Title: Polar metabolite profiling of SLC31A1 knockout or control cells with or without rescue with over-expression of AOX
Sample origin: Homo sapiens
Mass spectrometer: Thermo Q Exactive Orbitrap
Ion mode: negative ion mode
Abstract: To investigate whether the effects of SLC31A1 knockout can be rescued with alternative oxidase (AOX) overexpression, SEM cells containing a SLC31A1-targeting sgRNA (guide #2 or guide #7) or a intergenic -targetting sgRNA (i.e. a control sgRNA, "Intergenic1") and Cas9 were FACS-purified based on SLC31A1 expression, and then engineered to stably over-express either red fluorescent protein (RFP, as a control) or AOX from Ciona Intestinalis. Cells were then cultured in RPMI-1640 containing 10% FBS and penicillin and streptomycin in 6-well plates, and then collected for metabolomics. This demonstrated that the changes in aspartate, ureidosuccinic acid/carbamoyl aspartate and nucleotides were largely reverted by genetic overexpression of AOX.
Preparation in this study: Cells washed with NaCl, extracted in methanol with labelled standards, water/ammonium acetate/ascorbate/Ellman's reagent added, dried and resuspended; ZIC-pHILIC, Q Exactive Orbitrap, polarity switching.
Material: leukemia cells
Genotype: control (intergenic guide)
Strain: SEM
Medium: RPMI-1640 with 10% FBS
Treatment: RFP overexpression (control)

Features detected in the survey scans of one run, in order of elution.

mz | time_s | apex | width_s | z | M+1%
856.614 | 100 | 1.2e5 | 42 | - | -
211.134 | 100 | 7.9e4 | 16 | - | -
673.486 | 100 | 7.8e4 | 11 | - | -
91.178 | 100 | 7.7e4 | 18 | - | -
895.596 | 100 | 7.4e4 | 18 | - | -
830.595 | 100 | 7.0e4 | 12 | - | -
826.565 | 100 | 6.3e4 | 6 | - | -
763.567 | 102 | 7.1e5 | 21 | - | -
239.060 | 102 | 1.7e5 | 13 | - | -
233.155 | 102 | 1.5e5 | 27 | - | -
845.582 | 102 | 1.5e5 | 18 | - | -
778.566 | 102 | 1.5e5 | 24 | - | -
258.008 | 102 | 1.5e5 | 7 | - | -
210.041 | 102 | 1.4e5 | 39 | - | -
761.552 | 102 | 1.2e5 | 12 | 1 | 34
806.561 | 102 | 1.1e5 | 12 | - | -
699.502 | 102 | 8.8e4 | 16 | - | -
213.150 | 102 | 8.3e4 | 31 | - | -
96.009 | 102 | 8.0e4 | 55 | - | -
116.929 | 102 | 7.0e4 | 12 | - | -
616.476 | 102 | 6.9e4 | 21 | - | -
199.134 | 102 | 6.7e4 | 31 | - | -
135.030 | 103 | 4.3e5 | 6 | - | -
498.289 | 103 | 1.3e5 | 10 | - | -
861.620 | 103 | 8.0e4 | 16 | - | -
137.941 | 103 | 7.6e4 | 6 | - | -
154.996 | 105 | 8.1e4 | 7 | - | -
582.343 | 106 | 9.9e4 | 7 | - | -
480.310 | 106 | 8.5e4 | 12 | - | -
333.092 | 106 | 7.0e5 | 34 | 1 | 20
764.570 | 106 | 3.2e5 | 21 | 1 | 37
289.102 | 106 | 2.5e5 | 29 | - | -
584.359 | 106 | 2.4e5 | 9 | 1 | 32
426.989 | 106 | 1.1e5 | 7 | - | -
221.082 | 106 | 6.6e4 | 28 | - | -
192.049 | 108 | 1.1e6 | 31 | 1 | 12
145.051 | 108 | 8.3e4 | 33 | - | -
548.966 | 109 | 4.6e5 | 23 | - | -
135.030 | 109 | 3.6e5 | 6 | - | -
556.328 | 109 | 1.2e5 | 10 | - | -
154.003 | 109 | 9.7e4 | 7 | - | -
129.031 | 109 | 7.2e4 | 28 | - | -
251.483 | 111 | 1.0e5 | 13 | - | -
108.003 | 112 | 1.1e5 | 6 | - | -
503.973 | 112 | 1.1e5 | 24 | 1 | 29
153.990 | 112 | 1.1e5 | 13 | - | -
332.975 | 112 | 8.5e4 | 18 | - | -
88.988 | 112 | 8.2e4 | 21 | - | -
185.155 | 114 | 1.4e5 | 40 | - | -
874.623 | 114 | 1.0e5 | 37 | - | -
154.996 | 114 | 8.8e4 | 10 | - | -
747.522 | 114 | 8.0e4 | 15 | - | -
172.958 | 114 | 7.4e4 | 22 | - | -
253.145 | 114 | 6.7e4 | 6 | - | -
364.988 | 115 | 9.1e5 | 31 | - | -
549.960 | 115 | 6.8e5 | 22 | 1 | 26
485.992 | 115 | 2.0e5 | 19 | - | -
350.014 | 115 | 1.3e5 | 22 | - | -
506.979 | 115 | 1.3e5 | 25 | - | -
379.202 | 115 | 9.9e4 | 12 | - | -
394.271 | 115 | 7.7e4 | 5 | - | -
123.056 | 115 | 7.1e4 | 10 | - | -
775.555 | 115 | 6.6e4 | 12 | - | -
379.073 | 116 | 8.3e4 | 18 | - | -
350.985 | 117 | 1.5e5 | 10 | - | -
422.958 | 117 | 1.3e5 | 21 | - | -
108.004 | 117 | 1.2e5 | 15 | - | -
812.549 | 117 | 9.3e4 | 24 | - | -
336.012 | 117 | 8.2e4 | 25 | - | -
106.996 | 117 | 7.9e4 | 15 | - | -
94.114 | 117 | 7.5e4 | 6 | - | -
334.001 | 117 | 7.5e4 | 14 | - | -
769.562 | 117 | 6.7e4 | 6 | - | -
379.032 | 118 | 3.1e5 | 16 | - | -
456.972 | 118 | 2.6e5 | 32 | 1 | 33
226.029 | 118 | 1.2e5 | 13 | - | -
154.004 | 118 | 9.5e4 | 7 | - | -
790.551 | 118 | 9.1e4 | 18 | - | -
154.996 | 118 | 9.0e4 | 6 | - | -
173.009 | 118 | 6.7e4 | 6 | - | -
137.941 | 118 | 6.4e4 | 21 | - | -
423.035 | 120 | 1.1e5 | 19 | - | -
776.564 | 120 | 1.0e5 | 39 | - | -
423.225 | 120 | 9.7e4 | 6 | - | -
416.948 | 120 | 7.4e4 | 21 | - | -
728.564 | 120 | 6.6e4 | 13 | - | -
750.551 | 121 | 4.3e5 | 52 | - | -
378.987 | 121 | 2.6e5 | 6 | - | -
323.035 | 121 | 1.2e5 | 22 | - | -
135.971 | 121 | 8.2e4 | 39 | - | -
639.902 | 121 | 7.9e4 | 23 | - | -
851.006 | 121 | 6.5e4 | 12 | - | -
458.971 | 123 | 1.3e5 | 26 | - | -
116.035 | 123 | 8.5e4 | 19 | - | -
185.987 | 123 | 7.4e4 | 27 | - | -
179.056 | 123 | 6.8e4 | 12 | - | -
426.988 | 124 | 9.2e4 | 12 | 1 | 31
171.139 | 124 | 4.8e5 | 49 | - | -
135.030 | 124 | 4.6e5 | 12 | - | -
423.021 | 124 | 1.7e5 | 12 | - | -
354.963 | 124 | 1.1e5 | 22 | - | -
717.531 | 124 | 6.7e4 | 10 | - | -
199.098 | 124 | 6.6e4 | 9 | - | -
242.176 | 126 | 9.4e5 | 30 | 1 | 15
457.054 | 126 | 2.8e5 | 15 | - | -
295.898 | 126 | 1.4e5 | 17 | - | -
350.985 | 126 | 1.3e5 | 18 | - | -
448.307 | 126 | 1.2e5 | 22 | - | -
427.000 | 126 | 1.0e5 | 12 | - | -
183.139 | 126 | 6.6e4 | 6 | - | -
157.124 | 127 | 1.4e6 | 48 | - | -
212.012 | 127 | 1.5e5 | 28 | - | -
71.889 | 127 | 8.7e4 | 12 | - | -
366.064 | 127 | 7.1e4 | 16 | - | -
135.030 | 129 | 3.8e5 | 10 | - | -
148.987 | 129 | 1.6e5 | 15 | - | -
745.562 | 129 | 1.4e5 | 40 | - | -
393.982 | 129 | 1.0e5 | 22 | - | -
114.020 | 129 | 8.4e4 | 9 | - | -
318.986 | 129 | 7.8e4 | 11 | - | -
143.108 | 130 | 7.5e5 | 49 | - | -
848.609 | 130 | 5.6e5 | 61 | 1 | 48
279.045 | 130 | 4.0e5 | 22 | 1 | 17
209.009 | 130 | 3.9e5 | 25 | - | -
226.181 | 130 | 1.9e5 | 47 | - | -
752.562 | 130 | 1.3e5 | 49 | - | -
591.945 | 130 | 7.6e4 | 4 | - | -
199.983 | 130 | 7.2e4 | 12 | - | -
458.058 | 130 | 7.1e4 | 20 | - | -
211.134 | 130 | 7.0e4 | 16 | - | -
228.161 | 132 | 1.6e5 | 18 | 1 | 27
123.010 | 132 | 1.4e5 | 6 | - | -
197.996 | 132 | 1.3e5 | 22 | - | -
178.927 | 132 | 1.2e5 | 9 | - | -
148.945 | 132 | 1.2e5 | 9 | - | -
482.255 | 132 | 1.1e5 | 31 | 2 | 65
163.077 | 132 | 9.5e4 | 34 | - | -
201.114 | 132 | 8.4e4 | 52 | - | -
151.001 | 132 | 8.2e4 | 6 | - | -
561.971 | 132 | 7.0e4 | 15 | - | -
161.036 | 133 | 1.3e6 | 27 | 1 | 8
199.976 | 133 | 9.9e5 | 23 | 1 | 7
125.988 | 133 | 8.7e5 | 27 | - | -
126.996 | 133 | 5.6e5 | 24 | - | -
648.986 | 133 | 5.3e5 | 15 | 1 | 32
178.984 | 133 | 3.9e5 | 12 | - | -
148.988 | 133 | 3.1e5 | 14 | - | -
182.046 | 133 | 2.9e5 | 33 | - | -
197.013 | 133 | 2.4e5 | 23 | - | -
148.989 | 133 | 2.0e5 | 6 | - | -
178.980 | 133 | 1.6e5 | 24 | - | -
158.127 | 133 | 1.6e5 | 39 | - | -
149.042 | 133 | 1.5e5 | 9 | - | -
182.038 | 133 | 1.1e5 | 24 | - | -
194.006 | 133 | 7.9e4 | 6 | - | -
413.064 | 133 | 7.8e4 | 18 | - | -
144.111 | 133 | 7.6e4 | 27 | - | -
149.009 | 133 | 7.3e4 | 7 | - | -
700.533 | 133 | 7.0e4 | 9 | - | -
277.029 | 134 | 1.8e5 | 20 | 1 | 19
744.559 | 135 | 2.7e5 | 54 | - | -
141.983 | 135 | 2.5e5 | 24 | - | -
128.993 | 135 | 2.1e5 | 20 | - | -
116.014 | 135 | 7.7e4 | 18 | - | -
143.980 | 135 | 7.6e4 | 11 | - | -
84.009 | 135 | 7.0e4 | 11 | - | -
836.551 | 135 | 6.7e4 | 7 | - | -
129.056 | 136 | 5.9e5 | 38 | - | -
129.092 | 136 | 5.6e5 | 38 | - | -
185.112 | 136 | 1.2e5 | 42 | - | -
185.119 | 136 | 9.6e4 | 8 | - | -
114.020 | 136 | 6.9e4 | 35 | - | -
179.000 | 138 | 3.8e5 | 18 | - | -
121.041 | 138 | 1.3e5 | 44 | - | -
187.098 | 138 | 6.8e4 | 11 | - | -
165.067 | 139 | 1.3e5 | 26 | - | -
222.015 | 139 | 7.6e4 | 9 | - | -
116.035 | 139 | 6.8e4 | 9 | - | -
149.005 | 139 | 6.7e4 | 6 | - | -
381.981 | 141 | 2.4e5 | 18 | - | -
163.985 | 141 | 1.0e5 | 41 | - | -
153.023 | 141 | 8.9e4 | 24 | - | -
236.002 | 142 | 1.9e5 | 24 | - | -
180.999 | 142 | 1.1e5 | 6 | - | -
279.992 | 142 | 1.0e5 | 6 | - | -
166.015 | 142 | 1.0e5 | 58 | - | -
120.994 | 142 | 9.8e4 | 8 | - | -
172.958 | 142 | 8.4e4 | 9 | - | -
200.002 | 142 | 7.7e4 | 14 | - | -
138.056 | 142 | 6.8e4 | 11 | - | -
115.076 | 144 | 5.6e5 | 41 | - | -
148.988 | 144 | 3.5e5 | 14 | - | -
127.985 | 144 | 2.6e5 | 27 | - | -
503.981 | 144 | 1.9e5 | 32 | - | -
121.998 | 144 | 8.3e4 | 21 | - | -
178.984 | 145 | 4.9e5 | 17 | - | -
123.010 | 145 | 2.1e5 | 8 | - | -
183.103 | 145 | 9.6e4 | 29 | - | -
421.017 | 145 | 7.2e4 | 5 | - | -
90.035 | 145 | 6.6e4 | 6 | - | -
223.986 | 147 | 1.3e6 | 55 | - | -
179.000 | 147 | 3.8e5 | 18 | - | -
178.929 | 147 | 1.5e5 | 18 | - | -
148.945 | 147 | 1.4e5 | 11 | - | -
413.943 | 147 | 1.1e5 | 9 | - | -
182.987 | 147 | 1.1e5 | 23 | - | -
194.007 | 147 | 1.0e5 | 23 | - | -
121.003 | 147 | 9.6e4 | 8 | - | -
169.087 | 147 | 9.0e4 | 15 | - | -
871.597 | 147 | 8.4e4 | 11 | - | -
752.563 | 147 | 8.2e4 | 14 | - | -
850.616 | 147 | 7.8e4 | 14 | - | -
348.978 | 147 | 7.2e4 | 19 | - | -
170.992 | 147 | 7.1e4 | 9 | - | -
93.035 | 148 | 2.4e5 | 42 | - | -
306.967 | 148 | 9.3e4 | 27 | - | -
126.905 | 148 | 7.5e4 | 15 | - | -
201.982 | 148 | 6.6e4 | 8 | - | -
261.937 | 150 | 7.1e5 | 15 | 1 | 8
126.012 | 150 | 6.6e5 | 15 | - | -
192.013 | 150 | 1.8e5 | 30 | - | -
173.119 | 150 | 9.4e4 | 27 | - | -
714.928 | 150 | 8.0e4 | 9 | - | -
179.992 | 151 | 4.5e5 | 65 | - | -
128.009 | 151 | 2.2e5 | 12 | - | -
192.067 | 151 | 1.7e5 | 27 | - | -
120.994 | 151 | 1.3e5 | 17 | - | -
180.999 | 151 | 1.0e5 | 8 | - | -
254.698 | 151 | 9.4e4 | 4 | - | -
237.052 | 151 | 9.2e4 | 18 | - | -
225.981 | 151 | 7.9e4 | 22 | - | -
88.988 | 151 | 6.7e4 | 24 | - | -
461.041 | 151 | 6.7e4 | 20 | - | -
500.921 | 152 | 9.3e4 | 35 | 1 | 22
468.954 | 153 | 5.0e5 | 33 | - | -
133.995 | 153 | 3.6e5 | 66 | - | -
151.993 | 153 | 2.2e5 | 44 | - | -
178.930 | 153 | 2.0e5 | 8 | - | -
148.946 | 153 | 1.9e5 | 29 | - | -
150.998 | 153 | 1.3e5 | 45 | - | -
121.999 | 153 | 1.1e5 | 17 | - | -
446.939 | 153 | 1.0e5 | 21 | - | -
442.932 | 153 | 9.1e4 | 24 | - | -
179.010 | 153 | 7.6e4 | 6 | - | -
90.035 | 153 | 7.2e4 | 11 | - | -
258.921 | 153 | 7.1e4 | 39 | - | -
199.098 | 153 | 6.4e4 | 15 | - | -
447.036 | 154 | 6.6e4 | 47 | - | -
449.970 | 154 | 2.2e5 | 50 | - | -
151.040 | 154 | 1.3e5 | 26 | - | -
173.018 | 154 | 1.2e5 | 27 | - | -
185.082 | 154 | 1.2e5 | 33 | - | -
131.035 | 154 | 1.1e5 | 77 | - | -
99.020 | 154 | 7.8e4 | 24 | - | -
127.077 | 154 | 7.4e4 | 21 | - | -
440.955 | 155 | 7.8e4 | 30 | 1 | 16
407.002 | 156 | 2.5e5 | 23 | 1 | 24
397.947 | 156 | 2.5e5 | 29 | - | -
130.017 | 156 | 1.4e5 | 45 | - | -
469.957 | 156 | 1.3e5 | 27 | - | -
886.560 | 156 | 1.2e5 | 21 | - | -
789.554 | 156 | 1.1e5 | 21 | - | -
370.973 | 156 | 9.0e4 | 8 | - | -
153.031 | 156 | 8.6e4 | 36 | - | -
211.025 | 156 | 8.0e4 | 15 | - | -
484.927 | 156 | 7.4e4 | 32 | - | -
178.984 | 157 | 5.4e5 | 29 | - | -
113.024 | 157 | 4.9e5 | 47 | - | -
179.056 | 157 | 2.4e5 | 45 | - | -
149.042 | 157 | 1.7e5 | 57 | - | -
126.020 | 157 | 8.3e4 | 11 | - | -
778.576 | 157 | 6.5e4 | 6 | - | -
83.014 | 159 | 5.2e5 | 42 | - | -
180.996 | 159 | 2.5e5 | 63 | - | -
297.153 | 159 | 1.2e5 | 11 | - | -
408.981 | 159 | 1.1e5 | 14 | - | -
225.041 | 159 | 9.0e4 | 9 | - | -
137.998 | 159 | 7.4e4 | 38 | - | -
748.535 | 159 | 6.7e4 | 6 | - | -
335.009 | 159 | 6.4e4 | 14 | - | -
425.996 | 160 | 1.6e5 | 17 | - | -
347.035 | 160 | 1.3e5 | 14 | 1 | 23
649.988 | 160 | 1.1e5 | 18 | - | -
668.970 | 160 | 9.0e4 | 18 | - | -
297.026 | 160 | 8.5e4 | 7 | - | -
242.013 | 160 | 6.3e5 | 17 | 1 | 12
227.021 | 160 | 3.7e5 | 17 | 1 | 13
149.000 | 160 | 3.7e5 | 53 | - | -
148.999 | 160 | 3.6e5 | 38 | - | -
148.024 | 160 | 2.5e5 | 68 | - | -
454.969 | 160 | 1.9e5 | 18 | 1 | 22
364.988 | 160 | 1.8e5 | 12 | - | -
349.009 | 160 | 1.8e5 | 14 | 1 | 17
847.007 | 160 | 1.4e5 | 9 | 1 | 35
248.080 | 160 | 9.0e4 | 5 | - | -
147.987 | 160 | 7.9e4 | 27 | - | -
157.051 | 160 | 7.4e4 | 23 | - | -
131.071 | 160 | 7.3e4 | 29 | - | -
114.056 | 160 | 7.0e4 | 12 | - | -
752.562 | 160 | 6.5e4 | 11 | - | -
334.018 | 162 | 2.2e5 | 18 | - | -
228.014 | 162 | 1.8e5 | 15 | - | -
130.931 | 162 | 1.8e5 | 20 | - | -
381.013 | 162 | 1.5e5 | 17 | - | -
265.029 | 162 | 1.2e5 | 16 | - | -
151.001 | 162 | 1.2e5 | 12 | - | -
180.013 | 162 | 9.6e4 | 11 | - | -
154.088 | 162 | 8.1e4 | 24 | - | -
137.941 | 162 | 7.5e4 | 30 | - | -
420.034 | 162 | 7.0e4 | 10 | - | -
178.051 | 162 | 6.5e4 | 11 | - | -
353.050 | 163 | 2.5e5 | 17 | 1 | 23
121.030 | 163 | 9.4e5 | 36 | - | -
128.035 | 163 | 4.8e5 | 126 | - | -
101.061 | 163 | 4.6e5 | 18 | - | -
84.009 | 163 | 7.6e4 | 18 | - | -
96.009 | 165 | 9.3e4 | 14 | - | -
310.003 | 165 | 8.5e4 | 4 | - | -
179.000 | 166 | 3.8e5 | 18 | - | -
190.055 | 166 | 1.7e5 | 20 | - | -
533.993 | 166 | 1.3e5 | 15 | - | -
112.999 | 166 | 9.9e4 | 44 | - | -
194.007 | 166 | 9.8e4 | 18 | - | -
122.033 | 166 | 8.0e4 | 9 | - | -
492.877 | 168 | 1.1e5 | 33 | 1 | 18
224.978 | 168 | 6.6e5 | 60 | - | -
148.988 | 168 | 4.3e5 | 23 | - | -
179.989 | 168 | 3.4e5 | 69 | - | -
547.963 | 168 | 3.2e5 | 12 | 1 | 24
446.940 | 168 | 1.1e5 | 6 | - | -
415.008 | 168 | 9.6e4 | 23 | - | -
287.041 | 168 | 9.4e4 | 11 | - | -
399.058 | 168 | 9.2e4 | 21 | - | -
196.007 | 168 | 9.0e4 | 33 | - | -
88.988 | 168 | 8.7e4 | 11 | - | -
142.999 | 168 | 7.9e4 | 8 | - | -
521.992 | 168 | 7.8e4 | 17 | - | -
71.890 | 168 | 7.8e4 | 11 | - | -
116.014 | 168 | 7.5e4 | 21 | - | -
169.087 | 168 | 7.0e4 | 14 | - | -
122.003 | 169 | 7.7e5 | 75 | - | -
490.882 | 169 | 4.1e5 | 38 | 1 | 21
149.994 | 169 | 3.9e5 | 63 | - | -
378.988 | 169 | 2.6e5 | 21 | - | -
178.928 | 169 | 2.0e5 | 12 | - | -
174.997 | 169 | 1.5e5 | 41 | - | -
223.980 | 169 | 1.2e5 | 38 | - | -
132.930 | 169 | 9.0e4 | 24 | - | -
73.029 | 169 | 7.5e4 | 15 | - | -
127.040 | 169 | 7.0e4 | 9 | - | -
132.987 | 169 | 6.5e4 | 6 | - | -
806.598 | 169 | 6.5e4 | 12 | - | -
448.967 | 171 | 1.1e6 | 56 | - | -
366.971 | 171 | 4.3e5 | 18 | - | -
149.001 | 171 | 3.7e5 | 30 | - | -
124.003 | 171 | 2.0e5 | 47 | - | -
123.010 | 171 | 1.9e5 | 12 | - | -
333.092 | 171 | 1.7e5 | 8 | 1 | 9
98.025 | 171 | 1.6e5 | 68 | - | -
213.041 | 171 | 1.2e5 | 18 | - | -
480.892 | 171 | 1.1e5 | 9 | - | -
138.002 | 171 | 1.0e5 | 45 | - | -
223.025 | 171 | 9.7e4 | 15 | - | -
298.003 | 171 | 6.6e4 | 6 | - | -
287.997 | 171 | 6.4e4 | 11 | - | -
137.024 | 172 | 2.1e5 | 30 | - | -
109.041 | 172 | 1.1e5 | 17 | - | -
180.999 | 172 | 1.1e5 | 17 | - | -
194.988 | 172 | 7.7e4 | 24 | - | -
122.991 | 174 | 1.4e6 | 8 | - | -
209.003 | 174 | 1.0e5 | 36 | - | -
158.127 | 174 | 8.0e4 | 11 | - | -
461.908 | 175 | 3.7e5 | 27 | - | -
123.010 | 175 | 1.4e5 | 8 | - | -
186.114 | 175 | 1.3e5 | 15 | - | -
141.020 | 175 | 9.7e4 | 18 | - | -
279.045 | 175 | 8.7e4 | 14 | - | -
100.040 | 175 | 7.4e4 | 6 | - | -
239.059 | 175 | 6.6e4 | 6 | - | -
167.994 | 177 | 7.4e5 | 18 | - | -
179.000 | 177 | 4.3e5 | 17 | - | -
257.031 | 177 | 3.8e5 | 14 | 1 | 12
96.977 | 177 | 1.5e5 | 14 | - | -
186.005 | 177 | 1.2e5 | 11 | - | -
204.981 | 177 | 1.1e5 | 11 | - | -
146.025 | 177 | 8.8e4 | 11 | - | -
88.988 | 177 | 7.7e4 | 6 | - | -
238.072 | 177 | 6.8e4 | 6 | - | -
243.180 | 177 | 6.6e4 | 5 | - | -
124.992 | 178 | 1.4e6 | 17 | - | -
166.999 | 178 | 5.3e5 | 18 | - | -
290.979 | 178 | 2.5e5 | 26 | - | -
106.996 | 178 | 1.3e5 | 5 | - | -
171.067 | 178 | 1.0e5 | 62 | - | -
164.036 | 178 | 9.0e4 | 14 | - | -
139.004 | 178 | 8.7e4 | 9 | - | -
374.245 | 178 | 8.4e4 | 12 | - | -
449.922 | 178 | 7.4e4 | 10 | - | -
150.986 | 180 | 2.9e5 | 27 | - | -
94.996 | 180 | 2.4e5 | 6 | - | -
